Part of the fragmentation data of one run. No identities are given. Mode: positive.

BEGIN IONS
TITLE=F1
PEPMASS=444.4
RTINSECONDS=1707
444.4 999
432.1 285
159.7 276
362.5 276
422.7 272
382.8 259
145.1 250
150.2 250
302.0 237
266.3 232
163.1 228
377.1 219
380.1 219
431.1 219
359.9 215
325.6 210
272.0 206
346.5 197
END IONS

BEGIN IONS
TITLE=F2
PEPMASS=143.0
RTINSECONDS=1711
122.0 999
132.0 827
104.0 614
68.5 344
104.0 319
141.0 319
98.7 311
128.0 311
102.0 254
122.0 180
122.0 82
END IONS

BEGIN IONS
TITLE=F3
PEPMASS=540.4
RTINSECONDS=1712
507.5 999
540.4 719
184.1 702
498.5 694
253.1 528
181.0 487
484.1 479
393.3 471
499.0 446
506.3 446
480.5 421
508.0 421
452.6 396
448.6 388
249.5 380
452.9 371
462.7 371
411.8 363
END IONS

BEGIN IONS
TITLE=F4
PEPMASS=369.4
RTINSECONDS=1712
269.3 999
268.3 570
336.6 468
314.7 460
311.9 453
329.2 429
357.4 429
338.2 421
329.2 406
186.1 398
74.5 390
324.0 382
367.8 382
114.1 375
237.2 367
333.3 367
258.6 359
105.1 351
END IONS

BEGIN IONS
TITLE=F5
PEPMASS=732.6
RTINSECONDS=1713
184.1 999
48.9 507
49.9 460
80.8 429
184.1 406
637.9 406
314.6 375
586.7 351
608.7 343
624.7 336
730.5 336
636.8 312
627.9 297
617.3 289
703.2 281
730.4 281
732.6 281
125.0 273
END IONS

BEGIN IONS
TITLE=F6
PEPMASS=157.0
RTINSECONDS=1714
134.0 999
125.0 540
116.0 536
143.0 507
134.9 323
98.0 280
138.2 275
107.0 265
116.9 256
117.9 251
141.5 246
126.0 236
120.9 232
117.0 227
144.5 222
90.6 217
103.0 217
120.9 212
END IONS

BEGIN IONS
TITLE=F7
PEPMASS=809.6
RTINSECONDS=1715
184.1 999
147.0 854
627.5 745
168.0 536
94.3 518
144.3 509
604.6 454
103.0 436
628.5 436
624.5 418
664.7 409
707.6 409
249.1 400
491.4 390
477.2 381
636.7 381
182.9 363
313.3 363
END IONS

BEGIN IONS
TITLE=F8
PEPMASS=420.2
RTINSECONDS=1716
243.3 999
280.4 956
324.8 928
366.9 913
352.8 885
402.1 885
322.4 871
360.4 871
138.1 814
420.3 814
313.2 699
360.3 685
378.3 685
196.0 671
350.9 671
385.5 671
303.1 657
408.8 657
END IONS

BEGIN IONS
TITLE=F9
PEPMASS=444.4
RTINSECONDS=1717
444.4 999
332.9 409
358.2 362
380.2 362
357.2 350
410.4 350
427.0 339
280.9 327
399.7 327
403.1 315
161.1 310
362.9 310
380.3 310
396.1 310
362.3 304
391.1 304
408.8 304
413.8 304
END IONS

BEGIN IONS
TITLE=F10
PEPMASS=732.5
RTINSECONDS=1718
184.1 999
732.5 900
390.8 495
546.2 421
689.0 396
642.3 388
184.0 339
308.3 330
729.2 330
544.1 314
293.2 305
607.4 297
730.5 297
612.7 264
72.4 256
560.3 248
282.3 239
729.6 239
END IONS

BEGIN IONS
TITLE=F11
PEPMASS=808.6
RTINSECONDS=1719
184.1 999
808.6 859
625.5 687
247.3 477
157.1 445
806.6 388
646.4 337
616.7 331
265.3 305
147.0 280
478.3 274
625.6 274
763.6 274
380.1 267
531.1 267
193.2 255
750.5 255
791.2 255
END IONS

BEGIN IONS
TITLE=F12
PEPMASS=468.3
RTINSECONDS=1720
184.1 999
468.3 339
341.6 249
193.1 207
125.0 200
389.8 192
419.2 189
465.7 189
382.8 173
339.9 170
408.8 170
254.2 166
358.5 166
366.3 166
367.1 166
420.2 166
428.8 166
371.8 162
END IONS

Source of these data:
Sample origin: Mus musculus
Mass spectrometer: maXis
Sample: material: intestine
Project: Autism MIA mouse model 20140808
